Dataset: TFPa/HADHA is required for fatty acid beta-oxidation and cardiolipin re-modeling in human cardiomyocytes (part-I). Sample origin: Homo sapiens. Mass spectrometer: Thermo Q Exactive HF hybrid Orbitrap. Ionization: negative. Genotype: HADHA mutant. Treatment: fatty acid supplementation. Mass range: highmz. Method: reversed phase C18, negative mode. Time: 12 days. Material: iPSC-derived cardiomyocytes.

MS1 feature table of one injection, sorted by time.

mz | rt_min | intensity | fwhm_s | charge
1527.012 | 9.17 | 7.2e4 | 6 | -
1637.956 | 9.17 | 4.4e4 | 3 | 1
1707.992 | 9.17 | 3.5e4 | 4 | -
1562.974 | 9.17 | 1.7e5 | 8 | -
1523.993 | 9.17 | 7.9e4 | 6 | 1
1642.979 | 9.17 | 7.9e4 | 8 | 1
1485.046 | 9.17 | 5.9e4 | 5 | -
1620.933 | 9.17 | 4.7e4 | 2 | -
1651.998 | 9.17 | 4.1e4 | 4 | -
1480.811 | 9.17 | 3.9e4 | 5 | -
1663.968 | 9.17 | 2.9e4 | 2 | -
1648.961 | 9.17 | 2.9e4 | 1 | -
1409.984 | 9.17 | 2.5e4 | 5 | 1
1722.998 | 9.17 | 2.5e4 | 3 | -
1565.002 | 9.17 | 7.1e4 | 6 | 1
1582.964 | 9.17 | 3.9e4 | 5 | -
1572.003 | 9.17 | 3.2e4 | 5 | -
1586.989 | 9.18 | 1.4e5 | 7 | -
1578.002 | 9.18 | 7.5e4 | 5 | -
1666.017 | 9.18 | 7.0e4 | 4 | 1
1588.994 | 9.18 | 6.1e4 | 7 | -
1660.001 | 9.18 | 4.8e4 | 5 | -
1606.000 | 9.18 | 4.6e4 | 4 | 1
1668.991 | 9.18 | 3.7e4 | 6 | 1
1681.985 | 9.18 | 2.7e4 | 2 | -
1745.961 | 9.18 | 2.3e4 | 1 | -
1587.990 | 9.20 | 1.3e5 | 6 | -
1571.002 | 9.20 | 6.3e4 | 7 | -
1437.007 | 9.20 | 5.5e4 | 7 | -
1266.940 | 9.20 | 4.4e4 | 5 | 1
1652.999 | 9.20 | 4.4e4 | 4 | -
1661.002 | 9.20 | 3.9e4 | 4 | -
1389.983 | 9.20 | 3.0e4 | 5 | 1
1299.905 | 9.20 | 2.9e4 | 2 | -
1610.022 | 9.20 | 2.7e4 | 2 | -
1668.013 | 9.20 | 2.6e4 | 5 | -
1417.000 | 9.20 | 5.6e4 | 7 | -
1293.959 | 9.22 | 3.6e4 | 4 | -
1415.998 | 9.22 | 6.0e4 | 7 | -
1292.956 | 9.23 | 3.5e4 | 5 | -
1610.038 | 9.23 | 3.1e4 | 6 | 1
1418.006 | 9.23 | 2.7e4 | 6 | -
1613.012 | 9.23 | 2.2e4 | 9 | -
1444.020 | 9.25 | 6.1e4 | 7 | 1
1466.014 | 9.25 | 2.9e4 | 8 | -
1442.013 | 9.26 | 1.4e5 | 6 | 1
1463.023 | 9.27 | 1.2e5 | 5 | 1
1485.003 | 9.27 | 4.4e4 | 5 | 1
1462.020 | 9.28 | 1.3e5 | 5 | -
1468.031 | 9.28 | 7.2e4 | 6 | 1
1490.020 | 9.28 | 3.2e4 | 5 | -
1412.005 | 9.28 | 2.9e4 | 7 | 1
1488.036 | 9.29 | 2.6e4 | 9 | 1
1491.017 | 9.29 | 2.4e4 | 6 | -
1534.069 | 9.33 | 2.5e4 | 5 | 1
1554.051 | 9.34 | 2.3e4 | 4 | 1
1532.061 | 9.35 | 6.9e4 | 9 | 1
1439.022 | 9.35 | 4.5e4 | 6 | -
1486.931 | 9.36 | 4.0e4 | 5 | -
1554.026 | 9.37 | 2.2e4 | 2 | -
1508.978 | 9.37 | 1.2e5 | 6 | -
1483.935 | 9.37 | 1.1e5 | 5 | 1
1399.963 | 9.37 | 9.1e4 | 6 | 1
1448.966 | 9.37 | 8.4e4 | 6 | -
1493.964 | 9.37 | 5.6e4 | 7 | -
1589.992 | 9.37 | 5.3e4 | 6 | -
1565.933 | 9.37 | 3.3e4 | 4 | 1
1487.935 | 9.37 | 2.3e4 | 5 | -
1569.919 | 9.37 | 2.9e4 | 5 | -
1590.995 | 9.38 | 4.4e4 | 5 | -
1488.962 | 9.38 | 4.4e4 | 5 | 1
1380.992 | 9.38 | 4.2e4 | 6 | -
1592.958 | 9.38 | 3.6e4 | 5 | -
1530.954 | 9.38 | 3.0e4 | 5 | -
1404.201 | 9.38 | 2.4e4 | 5 | 1
1507.969 | 9.39 | 1.3e5 | 5 | -
1511.955 | 9.39 | 1.2e5 | 6 | -
1447.963 | 9.39 | 1.0e5 | 7 | -
1575.973 | 9.39 | 4.1e4 | 7 | 1
1520.987 | 9.39 | 4.0e4 | 7 | -
1533.994 | 9.41 | 1.2e5 | 4 | 1
1509.959 | 9.41 | 1.2e5 | 6 | 1
1538.972 | 9.41 | 8.0e4 | 6 | -
1512.955 | 9.41 | 6.2e4 | 6 | -
1494.967 | 9.41 | 5.2e4 | 7 | 1
1514.983 | 9.41 | 5.0e4 | 3 | -
1519.982 | 9.41 | 4.8e4 | 7 | -
1595.931 | 9.41 | 3.7e4 | 7 | 1
1529.950 | 9.41 | 3.7e4 | 5 | -
1591.976 | 9.41 | 3.1e4 | 5 | -
1440.029 | 9.41 | 3.1e4 | 7 | -
1521.988 | 9.41 | 2.8e4 | 7 | -
1609.985 | 9.41 | 2.7e4 | 4 | 1
1616.004 | 9.41 | 4.9e4 | 3 | 1
1527.991 | 9.41 | 3.7e4 | 3 | 1
1568.910 | 9.41 | 3.1e4 | 5 | 1
1601.987 | 9.41 | 2.9e4 | 6 | 1
1531.953 | 9.41 | 2.6e4 | 6 | 1
1473.976 | 9.42 | 7.6e4 | 9 | 1
1539.975 | 9.42 | 4.5e4 | 7 | -
1515.989 | 9.42 | 4.4e4 | 6 | 1
1513.957 | 9.42 | 3.9e4 | 6 | -
1593.936 | 9.42 | 3.9e4 | 4 | 1
1583.986 | 9.42 | 3.9e4 | 8 | 1
1557.980 | 9.42 | 3.3e4 | 7 | 1
1467.958 | 9.42 | 2.3e4 | 4 | 1
1638.001 | 9.42 | 2.3e4 | 5 | -
1528.015 | 9.42 | 3.8e4 | 4 | -
1556.981 | 9.42 | 3.5e4 | 6 | -
1430.222 | 9.42 | 2.2e4 | 3 | -
1441.037 | 9.43 | 2.3e4 | 6 | -
1541.002 | 9.45 | 5.7e4 | 5 | 1
1581.998 | 9.45 | 3.9e4 | 6 | 1
1636.003 | 9.45 | 3.3e4 | 4 | 1
1628.002 | 9.45 | 3.2e4 | 6 | 1
1457.246 | 9.45 | 2.2e4 | 5 | -
1560.016 | 9.45 | 1.9e5 | 5 | 1
1535.971 | 9.45 | 1.5e5 | 6 | 1
1562.989 | 9.45 | 1.4e5 | 6 | 1
1499.991 | 9.45 | 6.9e4 | 6 | 1
1545.997 | 9.45 | 5.8e4 | 6 | 1
1554.002 | 9.45 | 5.2e4 | 5 | 1
1642.023 | 9.45 | 5.0e4 | 5 | 1
1617.976 | 9.45 | 4.5e4 | 2 | 1
1620.950 | 9.45 | 3.5e4 | 7 | 1
1644.995 | 9.45 | 3.0e4 | 5 | 1
1455.812 | 9.45 | 2.4e4 | 5 | 1
1657.985 | 9.45 | 2.2e4 | 2 | -
1586.032 | 9.49 | 4.1e4 | 5 | 1
1511.069 | 9.51 | 2.2e4 | 6 | -
1508.060 | 9.52 | 1.4e5 | 6 | 1
1530.044 | 9.52 | 5.2e4 | 5 | 1
1418.014 | 9.54 | 4.4e4 | 5 | 1
1444.030 | 9.58 | 2.7e4 | 7 | 1
1406.012 | 9.72 | 7.5e4 | 6 | 1
1427.996 | 9.72 | 3.3e4 | 6 | 1
1319.883 | 9.72 | 2.2e4 | 4 | 1
1434.036 | 9.74 | 1.4e5 | 6 | -
1435.039 | 9.75 | 4.9e4 | 6 | -
1454.011 | 9.75 | 1.4e5 | 6 | 1
1480.028 | 9.76 | 1.0e5 | 7 | 1
1507.045 | 9.76 | 3.1e4 | 8 | -
1486.066 | 9.77 | 4.2e4 | 6 | -
1484.059 | 9.78 | 9.9e4 | 7 | 1
1506.041 | 9.79 | 3.6e4 | 8 | -
1408.027 | 10.05 | 2.3e4 | 5 | -
1460.060 | 10.08 | 3.7e4 | 6 | 1
1212.021 | 10.21 | 5.9e4 | 4 | 1
1239.039 | 10.21 | 5.6e4 | 6 | -
1264.050 | 10.21 | 2.5e4 | 9 | 1
1238.036 | 10.24 | 6.3e4 | 6 | -
1240.041 | 10.24 | 3.0e4 | 6 | -
1214.036 | 10.37 | 5.7e4 | 8 | 1
1266.066 | 10.54 | 5.5e4 | 6 | 1
1240.051 | 10.64 | 8.0e4 | 5 | 1
1217.055 | 10.75 | 9.5e4 | 3 | 1
1216.052 | 10.76 | 1.0e5 | 4 | -
1242.067 | 10.85 | 6.7e4 | 6 | 1
1268.082 | 10.90 | 5.5e4 | 7 | 1
1554.227 | 10.92 | 5.5e4 | 5 | -
1555.231 | 10.93 | 6.1e4 | 5 | 1
1218.067 | 11.09 | 8.6e4 | 5 | 1
1244.082 | 11.09 | 2.7e4 | 12 | 1
1270.098 | 11.22 | 3.8e4 | 4 | 1
1623.294 | 11.29 | 4.4e4 | 4 | -
1622.291 | 11.30 | 3.3e4 | 4 | -
1624.297 | 11.31 | 2.5e4 | 4 | 1
1373.141 | 11.39 | 2.5e4 | 26 | -
1222.913 | 11.40 | 8.0e4 | 47 | 1
1370.136 | 11.40 | 6.4e4 | 26 | -
1328.090 | 11.40 | 4.0e4 | 28 | -
1330.093 | 11.40 | 3.2e4 | 21 | -
1205.889 | 11.40 | 2.8e4 | 47 | -
1294.952 | 11.40 | 2.3e4 | 26 | 1
1247.932 | 11.41 | 4.3e4 | 29 | -
1220.082 | 11.44 | 2.5e4 | 3 | -
1248.935 | 11.49 | 4.2e4 | 28 | 1
1225.917 | 11.49 | 2.7e4 | 46 | -
1372.140 | 11.50 | 4.7e4 | 28 | -
1329.092 | 11.50 | 4.6e4 | 21 | -
1206.890 | 11.50 | 2.9e4 | 46 | -
1298.129 | 11.54 | 3.6e4 | 2 | 1
1272.113 | 11.54 | 2.7e4 | 2 | 1
1389.226 | 11.77 | 2.2e4 | 6 | 1
1518.181 | 11.78 | 3.0e4 | 4 | 1
1473.199 | 11.80 | 3.0e4 | 3 | -
1472.195 | 11.81 | 2.9e4 | 4 | -
1470.171 | 11.84 | 4.0e4 | 3 | -
1468.164 | 11.85 | 6.3e4 | 3 | 1
1494.181 | 11.85 | 5.4e4 | 4 | 1
1413.264 | 11.89 | 3.7e4 | 3 | -
1410.246 | 11.89 | 2.5e4 | 2 | 1
1412.259 | 11.90 | 4.4e4 | 3 | -
1547.213 | 11.90 | 5.6e4 | 3 | 1
1430.101 | 11.90 | 2.8e4 | 5 | -
1546.208 | 11.91 | 4.4e4 | 4 | -
1300.003 | 11.91 | 2.9e4 | 2 | 1
1521.198 | 11.94 | 9.9e4 | 5 | -
1474.198 | 11.96 | 3.5e4 | 2 | 1
1500.218 | 11.96 | 2.9e4 | 2 | 1
